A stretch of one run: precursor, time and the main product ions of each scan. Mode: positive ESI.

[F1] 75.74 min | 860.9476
184.073 100
860.953 30
356.388 21
300.325 15
185.077 5
842.929 4
338.378 3
125.131 3
97.101 3
814.915 3
282.315 3
494.296 2
505.471 2
529.156 2
159.135 2
571.286 2
668.953 2
664.691 2
249.858 2
378.366 2
254.895 2

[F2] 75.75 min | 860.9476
844.003 100
843.159 14
842.444 4
815.125 3
184.121 2

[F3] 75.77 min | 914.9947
897.969 100
896.941 45
816.941 16
879.975 15
879.009 6
578.720 5
857.197 4
830.966 3
898.904 2
646.683 2
873.052 2
325.910 2
858.996 2

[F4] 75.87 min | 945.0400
927.901 100
926.468 9
370.391 2
910.229 2
909.529 2

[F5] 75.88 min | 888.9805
888.991 100
184.073 15
300.325 11
356.389 4
338.379 4
576.646 4
870.955 3
185.077 2
95.085 2
817.287 2
748.716 2
868.588 2
456.960 2
545.286 2
106.854 2
423.750 2
234.193 1

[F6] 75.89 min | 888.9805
872.030 100
871.352 48
589.585 8
300.317 8
870.353 7
356.410 6
828.940 5
853.934 4
843.163 4
577.677 3
608.706 3
340.395 3
830.105 3
591.593 2
548.640 2
734.883 2
855.117 2
328.378 2

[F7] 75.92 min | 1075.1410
1057.391 100
1027.896 56
690.804 52
691.703 51
689.780 41
1022.169 41
1040.142 40
1058.292 40
1010.273 37
688.763 36
775.878 30
662.683 19
775.139 17
801.986 16
661.762 15
663.653 15
992.208 14
719.805 14
773.766 14
718.759 12
950.203 12
949.099 11
1024.145 11
1012.261 10
800.985 10
997.997 10
1026.271 10
1011.517 10
687.731 9
717.885 8
984.160 8
1006.236 7
1019.036 7
738.937 7
948.047 6
803.931 6

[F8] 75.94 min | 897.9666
880.075 100
881.037 13
814.081 13
799.980 13
828.096 12
659.865 12
842.104 12
673.857 11
729.965 11
645.784 10
701.910 10
757.974 10
772.028 9
533.640 9
715.888 8
631.780 8
743.977 8
589.711 8
603.829 8
617.715 8
575.706 7
687.829 7
561.787 7
785.948 7
463.661 7
505.663 6
547.667 6
491.654 6
840.042 5
407.453 5
519.650 5
379.449 4
365.395 4
823.856 4
711.874 4
351.380 3

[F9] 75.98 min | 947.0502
929.982 100
928.773 20
356.365 5
930.687 3
884.163 2

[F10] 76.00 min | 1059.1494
1042.189 100
1024.223 91
1041.258 91
1006.293 27
983.229 13
1015.459 7
1023.183 7
1003.491 7
962.022 6
1040.604 6
842.056 5
803.935 5
785.934 5
535.598 5
645.717 5
831.773 4
606.735 4
915.191 4
1043.058 4
1025.381 4
984.277 4
650.852 4
909.191 4
919.234 4
999.078 4
749.742 4
547.675 3
689.677 3
1011.200 3
985.273 3
806.564 3
647.764 3
259.181 3
575.491 3
641.929 3
884.430 3

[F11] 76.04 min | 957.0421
940.096 100
939.097 57
922.112 35
858.996 11
921.192 8
872.996 7
901.157 6
914.985 6
899.208 5
620.819 4
657.684 4
817.046 4
923.057 3
687.813 3
536.496 3
655.789 3
830.971 3
606.764 3
605.725 3
578.779 3
661.885 3
629.762 3
631.750 2
774.936 2
494.574 2
746.895 2
683.824 2
673.812 2
907.106 2
619.714 2
838.129 2
690.843 2

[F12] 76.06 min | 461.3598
289.145 100
303.160 100
141.129 82
155.126 59
99.106 48
85.096 42
307.302 39
321.269 33
443.493 14
149.051 12
302.008 5
403.268 3
405.270 3
287.195 2

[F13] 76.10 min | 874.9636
874.966 100
184.073 12
856.947 5
356.388 3
562.636 2
575.501 2
300.326 2
258.214 1
655.686 1
590.676 1
627.100 1
90.092 1
131.838 1
350.146 1
341.823 1
450.237 1
360.410 1
719.625 1
597.981 1

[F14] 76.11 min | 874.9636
857.979 100
856.990 25
575.577 13
577.620 8
603.595 7
356.358 7
689.722 6
601.461 6
618.779 3
552.670 3
839.891 2
184.138 2

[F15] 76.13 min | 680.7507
357.391 100
358.394 50
356.388 47
680.758 3
339.381 2

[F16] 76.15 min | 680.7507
357.403 100
358.369 50

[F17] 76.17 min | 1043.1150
1008.191 100
1026.217 28
1025.157 17
990.248 15
1007.559 11
969.239 10
687.664 4
715.831 3
1008.967 2

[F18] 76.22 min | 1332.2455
1314.419 100
1315.260 57
695.533 20
1272.560 19
1274.373 15
1296.438 15
1206.590 13
1313.436 13
665.870 12
517.538 11
1219.205 9
463.383 9
1259.222 9
936.961 9
1290.121 9
844.069 9
589.828 8
994.159 8
1220.346 8
1133.250 8
667.022 8
341.260 7
1275.458 7
1304.396 7
477.290 6
1232.172 6
1234.468 6
435.445 6
1302.114 6
750.819 6
327.305 6
1025.665 6
1047.901 5
613.695 5
659.895 5
1091.242 5

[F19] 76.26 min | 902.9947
886.104 100
885.254 41
603.567 35
590.813 9
591.785 5
629.724 4
646.918 4
647.814 3
601.765 3

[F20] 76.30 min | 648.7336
648.737 100
647.722 1
648.518 1
648.565 1
648.418 1
648.469 1
648.368 1
648.319 1
648.968 1
648.268 1

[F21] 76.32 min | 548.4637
490.334 100
109.101 30
490.710 23
400.746 23
237.161 22
459.670 22
151.804 22
373.883 21
132.954 21
95.897 19

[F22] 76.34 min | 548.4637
531.097 100
490.365 98
521.600 21
530.112 21
471.381 20
123.073 16
227.244 14
475.423 12
237.232 11
513.530 11
531.895 10
407.190 10
282.327 10
362.385 9
493.355 9
138.184 8
463.330 8
444.007 7
503.601 7
432.864 7
270.109 7
446.665 7
526.757 7
221.076 6
179.064 6
219.042 6
171.096 6
419.064 6
173.148 6
539.541 5
369.243 5
461.303 5
431.007 5
339.201 5
247.039 5
221.912 5

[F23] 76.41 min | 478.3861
460.428 100
461.335 61
420.416 24
446.461 14
421.358 12
443.485 12
352.393 11
341.257 9
462.345 8
293.265 8
346.384 7
151.125 7
385.343 6
379.397 6
309.199 6
324.307 5
167.986 5
416.428 5
223.176 5
180.171 4
404.476 4
415.277 4
272.050 4
215.117 4
402.446 3
251.091 3
320.306 3
292.109 3
296.327 3
263.299 3
447.445 3
255.263 2
154.838 2
193.131 2
365.443 2
177.189 2

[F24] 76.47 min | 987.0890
970.166 100
969.261 52
687.768 20
659.706 14
950.884 11
968.543 10
650.748 6
631.625 6
370.381 5
927.179 5
952.147 4
211.122 4
716.168 4
713.886 4
603.634 3
924.179 3
937.350 3
558.587 3
482.499 3
833.079 2
908.875 2
959.067 2
661.884 2
929.036 2
787.020 2
808.018 2
365.252 2

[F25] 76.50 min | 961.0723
944.011 100
943.239 32
944.903 16
925.865 10
687.741 9
605.626 8
661.589 7
577.515 5
942.299 5
356.391 5
926.860 3
689.676 3
906.118 3
900.974 2
633.844 2
578.780 2
554.608 2
370.378 2

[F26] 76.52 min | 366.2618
309.161 100
340.140 65
348.377 56
349.371 29
331.400 20
350.405 15
160.137 11
266.216 9
320.102 7
240.249 7
307.230 7
321.310 6
212.254 6
311.105 5
297.307 5
252.207 3
254.987 3
144.954 3
177.159 2
83.112 2

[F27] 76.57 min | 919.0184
902.129 100
901.219 45
619.678 18
900.543 16
605.635 8
884.206 8
873.216 8
859.356 8
733.474 7
681.041 7
618.776 7
562.670 6
604.727 5
621.871 5
611.778 5
747.002 5
563.685 5
647.820 5
617.831 5
874.253 4
564.745 4
537.321 4
844.996 4
645.810 4
606.804 4
590.978 4
646.909 4
358.656 4
765.277 4
633.722 4
506.603 4
576.771 3
631.596 3
228.264 3
592.805 3
815.134 3

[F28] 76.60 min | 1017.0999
201.127 100
668.947 23
259.204 22
778.676 17
288.144 16
233.116 16
217.009 15
271.949 15
938.782 15
222.782 14
860.645 14
237.852 14
739.881 13
220.032 13
145.928 13
364.012 12

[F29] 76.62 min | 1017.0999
1000.181 100
982.034 3

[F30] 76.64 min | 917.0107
899.989 100
899.121 31
917.006 29
898.402 4
882.009 3
617.585 2

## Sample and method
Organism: Homo sapiens
MS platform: LTQ Orbitrap Velos
Sample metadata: time: 24 h; treatment: icMERS-CoV infection; extract: MPLEx chloroform phase (lipids); method: lipidomics, positive mode, HSS T3 column, LTQ Orbitrap Velos; material: primary human microvascular endothelial cells
Study: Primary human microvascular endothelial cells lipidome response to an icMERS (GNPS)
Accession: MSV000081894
